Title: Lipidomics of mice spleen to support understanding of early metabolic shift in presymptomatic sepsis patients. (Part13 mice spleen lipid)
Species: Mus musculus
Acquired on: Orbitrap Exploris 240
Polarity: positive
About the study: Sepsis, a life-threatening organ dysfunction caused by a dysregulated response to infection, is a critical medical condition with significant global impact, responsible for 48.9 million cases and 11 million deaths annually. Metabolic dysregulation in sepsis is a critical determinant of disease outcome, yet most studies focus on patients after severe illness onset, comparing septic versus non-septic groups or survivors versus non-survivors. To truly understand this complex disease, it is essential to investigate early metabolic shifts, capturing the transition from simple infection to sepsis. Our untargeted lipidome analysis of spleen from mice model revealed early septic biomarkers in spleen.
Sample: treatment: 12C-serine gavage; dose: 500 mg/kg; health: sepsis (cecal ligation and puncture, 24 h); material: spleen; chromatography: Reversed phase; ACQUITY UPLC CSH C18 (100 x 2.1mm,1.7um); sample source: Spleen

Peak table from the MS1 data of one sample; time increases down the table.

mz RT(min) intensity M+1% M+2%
1281.376 14.07 4.3e5 - -
1283.378 14.07 3.3e5 - -
672.594 14.08 7.4e5 32 -
878.700 14.08 6.8e5 54 -
677.549 14.08 6.2e5 - -
1477.243 14.08 4.4e5 - -
693.522 14.08 3.3e5 - -
655.567 14.08 3.0e5 - -
653.549 14.09 6.6e5 - -
669.522 14.09 3.4e5 - -
224.128 14.09 3.1e5 - -
459.383 14.09 2.4e5 - -
1137.172 14.10 5.9e5 107 83
648.593 14.10 5.9e5 - -
1141.212 14.10 5.6e5 - -
631.565 14.10 3.8e5 48 -
1101.214 14.10 3.8e5 63 -
1298.352 14.10 3.0e5 - -
884.713 14.10 2.8e5 - -
833.605 14.10 2.7e5 - -
1155.183 14.10 2.6e5 108 -
1144.273 14.11 2.8e6 114 105
1158.288 14.11 1.8e6 106 -
1190.312 14.11 1.3e6 107 106
634.614 14.11 8.9e5 44 -
648.629 14.11 7.8e5 47 -
656.596 14.11 5.7e5 - -
679.564 14.11 5.1e5 - -
1333.226 14.11 5.0e5 - -
1143.266 14.11 4.2e5 - -
1140.213 14.11 4.2e5 - -
674.608 14.11 4.1e5 60 -
852.685 14.11 3.8e5 71 -
854.700 14.11 3.6e5 - -
1157.267 14.11 3.1e5 - -
707.703 14.11 3.1e5 - -
670.611 14.11 3.1e5 64 -
758.606 14.11 2.7e5 55 -
1100.218 14.11 2.7e5 - -
1166.283 14.11 2.5e5 - -
